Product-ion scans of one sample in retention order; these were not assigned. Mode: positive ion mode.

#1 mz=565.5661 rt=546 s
117.0891 10
264.2680 10
282.2774 79
283.2827 27
300.3016 11
309.3290 11
310.3129 100
327.3367 40
563.3203 16
565.5724 58

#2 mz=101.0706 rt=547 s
100.0468 5
100.0748 13
101.0331 6
101.0703 100

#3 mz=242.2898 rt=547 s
85.0997 100
99.1153 36
215.1271 21

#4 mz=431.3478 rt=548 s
98.9837 100
116.9959 7
149.0988 5
165.0521 9
167.0671 16
191.0689 7
221.1214 6
429.2782 11
429.3786 18
431.3521 42

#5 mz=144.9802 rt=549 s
101.0737 8
104.0455 19
121.9651 100
131.9612 17
144.9801 22

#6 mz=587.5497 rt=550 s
117.0922 21
146.1151 8
175.1338 29
233.1750 8
349.2679 6
352.7942 6
506.5651 7
558.0126 6
584.4894 8
587.5518 100

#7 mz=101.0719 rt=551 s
86.8959 5
101.0698 100

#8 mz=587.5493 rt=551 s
80.9500 3
117.0901 10
118.0952 4
154.1270 3
157.1260 4
175.1311 18
291.2145 5
558.0160 4
584.5455 4
587.5515 100

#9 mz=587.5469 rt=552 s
117.0898 19
146.1156 5
175.1322 16
233.1772 7
291.2129 4
292.2093 4
366.2695 3
585.4521 3
586.0421 7
587.5478 100

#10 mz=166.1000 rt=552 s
79.0535 4
83.0592 5
84.0404 10
120.0783 4
124.0487 4
124.0866 100
125.0885 16
148.0666 5
148.0846 14
148.1113 8

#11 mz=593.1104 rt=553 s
81.0323 15
117.0907 100
175.1313 62
176.1357 15
273.1643 19
310.3129 17
311.3069 16
589.5507 17
590.0698 28
590.3960 15

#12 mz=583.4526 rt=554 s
117.0896 17
184.8896 10
203.1288 9
310.3093 15
558.0172 19
580.5490 9
581.4032 11
581.4366 10
581.9133 9
583.4531 100

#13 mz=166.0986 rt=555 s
84.0425 5
124.0865 63
148.0884 9
148.1175 6
149.0698 9
166.0966 100

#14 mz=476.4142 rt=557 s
98.9821 73
116.9949 12
167.0698 11
239.1251 8
267.1758 19
268.1803 7
431.3512 100
432.3567 25
435.3589 32
436.3734 7

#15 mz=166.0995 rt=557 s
84.0453 4
123.0562 4
124.0863 70
125.0483 4
125.0686 12
125.0880 7
148.0880 3
151.0621 4
163.0871 3
166.0969 100

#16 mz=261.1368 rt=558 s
119.0695 31
120.0600 39
129.0670 28
133.0993 41
175.0638 100
175.0862 31
188.0707 29
188.9948 23
203.0961 26
246.1474 39

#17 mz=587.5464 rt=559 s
117.0902 3
146.1163 2
148.0456 1
175.1340 2
323.2809 1
416.3250 1
558.0096 1
585.0533 1
585.4480 1
587.5485 100

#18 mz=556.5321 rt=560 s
80.9459 12
95.0841 11
124.0864 40
125.0759 11
203.1245 14
270.2837 28
538.5245 48
539.5290 20
554.3407 16
556.5323 100

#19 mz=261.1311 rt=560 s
90.9723 4
175.0615 19
188.0700 7
221.1631 4
234.1308 3
261.1313 100

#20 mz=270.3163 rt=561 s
80.9478 9
124.0524 6
133.1022 6
152.0066 7
172.2068 7
181.1518 7
187.0814 5
211.0430 8
213.1027 6
270.3167 100

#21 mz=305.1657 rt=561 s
190.0197 88
212.2472 68
243.1150 27
263.1360 37
303.1446 100

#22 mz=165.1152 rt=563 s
83.0603 18
93.0431 7
122.0932 8
123.0864 6
124.0864 100
125.0701 6
125.0922 9
136.1042 6
148.0867 29
149.0894 7

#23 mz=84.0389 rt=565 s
83.0624 4
84.0431 100
84.0783 11

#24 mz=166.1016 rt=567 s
80.9464 3
81.0403 3
83.0635 3
97.0735 3
124.0861 59
125.0678 8
125.0833 7
148.0873 4
150.1237 3
166.0978 100

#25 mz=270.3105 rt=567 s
96.0804 30
101.9992 37
141.1126 44
165.1653 40
181.0919 30
192.1483 27
213.1188 26
227.1501 37
230.1388 100
253.1477 30

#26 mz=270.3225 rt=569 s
85.0992 72
100.0732 83
145.0734 90
156.0055 59
157.0709 79
226.2496 100
230.1425 65
231.1270 83
235.1176 79

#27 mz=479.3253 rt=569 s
98.9593 5
98.9836 49
137.0972 5
267.1703 6
276.7954 5
311.1294 5
431.3546 11
435.3618 9
477.4903 5
479.3224 100

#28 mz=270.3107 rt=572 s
83.0844 59
148.0848 50
196.0927 76
254.2426 100
268.2632 88

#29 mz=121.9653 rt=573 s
79.0446 8
81.0461 7
107.0607 10
120.0832 5
121.9667 100

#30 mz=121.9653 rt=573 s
80.9386 9
100.9438 5
103.9573 5
105.0679 7
121.9653 100

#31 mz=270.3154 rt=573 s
80.9452 4
85.1023 4
104.0172 7
132.9810 5
161.0826 4
198.2302 3
230.1408 5
234.0104 6
268.0482 6
270.3173 100

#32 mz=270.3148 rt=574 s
85.0959 9
102.0672 7
132.9868 6
199.0371 8
200.0953 6
212.1165 5
229.1102 7
230.1440 7
251.1955 7
270.3173 100

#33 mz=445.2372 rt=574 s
133.0875 5
184.8929 5
220.1056 5
261.0373 5
274.9756 5
278.0278 5
379.4384 6
399.2243 11
443.3320 65
445.2394 100

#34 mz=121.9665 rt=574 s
80.0509 8
121.9653 100

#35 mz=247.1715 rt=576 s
124.0858 100
125.0890 18
148.0864 16
166.1140 4
177.0797 6
189.1098 6
190.1116 6
206.1415 14

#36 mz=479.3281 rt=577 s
98.9822 13
116.9954 7
124.9414 5
256.2585 4
267.1711 7
313.0066 4
419.2451 4
436.3602 3
465.3706 4
479.3219 100

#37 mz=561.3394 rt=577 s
124.0853 30
282.2765 33
310.3092 36
318.2903 12
335.1377 11
391.0158 11
439.0888 11
516.3287 15
559.3795 100
559.5193 57

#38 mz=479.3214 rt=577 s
98.9840 21
116.9985 3
117.0717 3
177.1611 3
267.1730 5
268.1599 3
311.1421 13
435.3598 3
465.4091 3
479.3228 100

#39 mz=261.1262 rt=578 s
81.0691 36
90.9790 100
101.9408 36
145.0677 34
175.0621 70
176.0698 48
188.0723 34
195.0943 37
204.9967 48
219.1277 48

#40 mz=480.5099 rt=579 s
124.9381 9
149.0807 6
171.1373 7
245.2703 5
311.1339 19
312.1317 5
460.5283 7
465.3853 7
478.4268 6
480.5164 100

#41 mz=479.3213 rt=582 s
87.0456 4
98.9816 10
142.9462 9
146.9997 4
184.0714 4
195.1028 4
198.0179 4
267.1771 7
436.3808 5
479.3228 100

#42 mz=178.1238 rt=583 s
119.0469 11
120.0839 7
136.0478 5
178.1231 100

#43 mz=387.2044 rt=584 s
140.0691 16
212.2088 16
218.9189 20
238.1351 15
295.3251 22
341.2046 14
345.2278 17
384.9843 20
385.2622 100

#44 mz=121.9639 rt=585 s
95.0572 3
105.0679 2
121.9651 100

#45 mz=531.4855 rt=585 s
97.0386 5
164.0719 4
222.1481 5
303.2760 5
421.1496 6
422.4825 5
423.2245 4
484.3416 5
529.3690 20
531.4889 100

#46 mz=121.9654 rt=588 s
80.0464 5
120.0701 5
121.9648 100

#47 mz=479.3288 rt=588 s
89.0546 3
167.0704 3
220.1440 3
267.1730 3
311.1431 6
409.0016 3
436.3230 2
438.9686 2
450.9937 3
479.3241 100

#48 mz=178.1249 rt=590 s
118.8983 8
119.0477 18
119.0691 8
121.0583 6
135.0890 6
150.0977 6
178.1220 100

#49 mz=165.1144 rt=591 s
83.0552 12
95.0589 7
123.0904 5
124.0852 95
125.0952 6
148.0494 5
148.0859 17
149.0820 7
165.1152 100

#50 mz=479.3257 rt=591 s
98.9833 12
166.0865 3
244.9800 3
267.1708 7
285.1162 3
311.1368 9
476.2799 4
476.4119 3
476.9785 3
479.3224 100

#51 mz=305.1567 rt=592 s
141.0598 3
147.0142 3
167.0079 4
190.0207 8
212.2285 3
241.1128 3
303.1334 3
303.1972 7
303.3084 4
305.1566 100

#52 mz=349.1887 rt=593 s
80.9457 67
240.9725 96
292.1584 78
347.1420 100
347.1795 59
347.3429 74

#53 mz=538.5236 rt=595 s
101.0701 12
105.0015 10
252.2786 11
264.2662 100
282.2827 48
311.2916 15
444.7719 11
520.5074 25
521.5155 12
536.5771 22

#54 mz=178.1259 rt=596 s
91.0543 44
119.0534 100
120.0484 41
135.0943 37
137.0829 71
161.0752 32

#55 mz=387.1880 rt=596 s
203.0499 16
318.9966 16
320.8478 21
326.1975 18
341.2020 36
345.0006 14
385.1890 16
385.2589 100

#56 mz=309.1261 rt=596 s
82.9444 9
107.0827 8
123.1114 8
163.0011 8
171.0245 8
212.0701 7
269.2974 7
274.0859 10
307.0712 9
309.1303 100

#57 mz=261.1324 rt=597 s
90.9761 5
92.9796 5
158.0956 7
172.0466 5
174.0536 8
175.2190 6
200.9117 8
259.1563 5
261.1300 100

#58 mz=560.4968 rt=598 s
80.9466 8
124.0843 15
158.9571 8
226.9505 9
310.3091 13
393.1754 8
395.3408 7
536.3807 10
557.4502 7
560.5047 100

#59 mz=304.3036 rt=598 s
91.0539 77
147.0157 59
149.0916 35
170.0322 32
190.0272 59
212.2414 100
222.9723 37
247.1587 55
258.0075 61
302.2158 38

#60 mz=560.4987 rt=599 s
158.9608 24
252.2702 11
262.1693 11
264.2680 18
514.5810 10
515.3402 13
516.3163 11
546.5359 18
558.4627 10
560.5043 100

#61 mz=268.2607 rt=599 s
85.1005 42
98.9862 60
100.0746 47
133.9782 42
134.0170 63
153.1035 51
209.1694 58
226.2527 100
250.0922 58
268.2569 91

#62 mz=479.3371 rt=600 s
89.0611 29
98.9818 77
124.9348 62
248.9868 30
311.1368 100
312.1444 68
419.0385 45
437.1857 32
442.2180 29
477.3148 28

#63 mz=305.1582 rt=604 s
151.0121 8
169.0454 10
191.0192 8
212.2414 15
213.2341 9
214.2422 9
223.0378 9
303.1085 9
303.1375 15
305.1575 100

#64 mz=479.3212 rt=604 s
98.9822 9
124.9405 7
142.9535 4
311.1337 11
355.1905 3
365.9854 4
376.2382 4
383.9876 4
476.4426 5
479.3249 100

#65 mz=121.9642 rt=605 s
82.0634 1
121.9655 100

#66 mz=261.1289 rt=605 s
86.1012 5
142.9244 5
147.0674 6
149.0579 5
168.1019 5
190.0878 5
217.0732 5
259.0902 5
261.1306 100

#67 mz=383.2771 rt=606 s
80.9447 10
107.9673 9
168.1171 6
184.0707 8
185.1219 8
217.1041 7
245.0910 6
272.8893 6
381.3333 9
383.2760 100

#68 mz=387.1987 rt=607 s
216.0002 7
218.9041 6
254.9793 8
318.9841 8
341.1977 5
365.3188 5
385.2542 41
385.2902 33
385.3583 8
387.1934 100

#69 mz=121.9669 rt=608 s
82.9332 1
121.9651 100

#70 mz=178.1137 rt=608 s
119.0528 100
135.0903 39

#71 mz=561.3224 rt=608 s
98.9860 10
124.0909 9
158.9632 9
301.0331 10
457.2823 7
515.3087 7
534.8915 7
559.3840 86
559.5152 39
561.3250 100

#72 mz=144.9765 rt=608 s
121.9653 100
122.9668 3
131.9608 13

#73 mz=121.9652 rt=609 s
98.9505 4
121.9653 100

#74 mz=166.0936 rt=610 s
83.0597 11
84.0427 8
106.0749 6
108.0370 3
124.0864 100
125.0681 22
148.0890 6

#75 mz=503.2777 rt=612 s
168.0352 13
175.0958 11
226.9497 10
296.2326 9
334.9877 10
435.2476 12
451.3821 10
501.3415 13
501.3810 13
503.2808 100

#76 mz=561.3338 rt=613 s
90.9728 9
226.9494 22
345.7231 12
424.9258 9
479.3279 14
515.3155 12
559.3836 91
559.4744 14
559.5191 57
561.3275 100

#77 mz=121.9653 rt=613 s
103.9516 5
107.0720 5
121.9653 100

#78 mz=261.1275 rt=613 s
126.0279 8
138.0923 8
147.0824 6
159.0819 7
164.0817 8
178.0187 5
179.1055 6
219.1270 10
261.1301 100

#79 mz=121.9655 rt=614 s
95.0594 3
121.9655 100

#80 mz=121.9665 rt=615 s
121.9655 100
122.0636 5
122.0958 6

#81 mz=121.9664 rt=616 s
80.0467 2
103.9531 3
121.9662 100

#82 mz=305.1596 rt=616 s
168.0381 10
190.0222 17
191.0154 5
199.1645 5
212.2383 29
248.1571 4
262.9905 5
303.1474 8
303.1767 6
305.1582 100

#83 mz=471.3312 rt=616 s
122.1035 6
147.0150 6
174.0464 11
199.9995 9
227.1921 7
273.1097 8
349.1755 7
390.2605 7
469.3108 8
471.3297 100

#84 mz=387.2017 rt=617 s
90.9754 12
182.8938 7
184.9830 7
219.9873 8
233.0188 8
281.1711 7
341.1987 16
367.9824 8
385.2581 53
387.1968 100

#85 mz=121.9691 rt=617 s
95.0624 100
96.0443 66
103.9548 50

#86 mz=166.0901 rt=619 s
83.0574 5
84.0616 10
122.0944 4
123.0776 5
124.0610 4
124.0860 100
125.0659 7
125.0855 19
148.0833 4

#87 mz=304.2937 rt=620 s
87.9758 32
91.0609 42
104.0116 33
135.0864 25
138.9767 29
168.0382 62
190.0218 33
217.0979 25
302.3080 26
304.2974 100

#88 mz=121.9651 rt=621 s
98.9465 10
121.9647 100

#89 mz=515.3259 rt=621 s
75.0345 28
90.9692 30
152.0108 23
344.9258 22
369.2162 27
447.9884 26
469.3175 34
512.4384 23
513.3375 25
515.3188 100

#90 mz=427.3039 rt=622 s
90.9772 19
192.9325 10
201.1159 7
204.9117 7
226.9481 16
275.1107 7
372.1548 10
385.1809 8
407.3428 7
427.3028 100

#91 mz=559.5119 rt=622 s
87.0443 13
184.8949 13
186.9874 13
322.9711 18
389.9756 13
515.3146 18
553.8259 13
557.3834 14
557.5224 14
559.5189 100

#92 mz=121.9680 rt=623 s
79.0543 4
80.9389 2
95.0592 3
98.9491 2
105.0671 3
121.9658 100

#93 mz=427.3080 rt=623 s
205.1242 66
222.9784 34
226.9542 33
301.0149 33
311.1290 38
354.8453 57
359.0878 34
366.4395 33
380.3252 57
425.3462 100

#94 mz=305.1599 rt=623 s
87.9763 5
91.0555 6
159.0870 5
168.0388 6
190.0169 6
212.2400 19
236.9956 6
258.0043 5
303.1439 5
305.1565 100

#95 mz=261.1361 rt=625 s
175.0645 100
179.0062 34
188.0688 31
244.1077 27
259.1810 28

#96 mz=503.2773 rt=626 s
158.9412 7
161.0429 9
163.0000 8
171.1000 10
227.0787 8
352.0168 8
399.2320 9
460.9482 12
501.3459 26
503.2821 100

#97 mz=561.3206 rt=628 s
158.9661 10
226.9507 34
282.2800 14
358.9622 13
391.1933 10
445.2584 11
515.3202 10
559.3803 100
559.5260 69
561.3270 82

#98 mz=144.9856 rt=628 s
103.9547 2
121.9657 100
123.9635 3
131.9615 13
144.9819 24

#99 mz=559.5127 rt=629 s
87.0420 9
183.0469 5
203.1397 5
263.2158 5
416.0775 5
503.0370 5
515.3159 8
556.5037 5
557.0048 8
559.5209 100

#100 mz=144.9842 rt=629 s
121.9654 100
123.9634 3
131.9603 16
144.9814 25

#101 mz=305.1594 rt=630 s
91.0518 5
155.9667 5
168.0389 10
170.0271 6
190.0201 10
212.2269 5
258.0117 6
303.1444 7
303.3080 7
305.1553 100

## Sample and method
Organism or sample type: Homo sapiens
MS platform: maXis
Preparation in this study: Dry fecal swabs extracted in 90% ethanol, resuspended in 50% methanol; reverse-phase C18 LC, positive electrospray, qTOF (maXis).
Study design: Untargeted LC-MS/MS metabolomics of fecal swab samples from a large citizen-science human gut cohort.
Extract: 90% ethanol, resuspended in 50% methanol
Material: feces
Clinical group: unhealthy (not otherwise specified)
Title: AmericanGut3K dataset
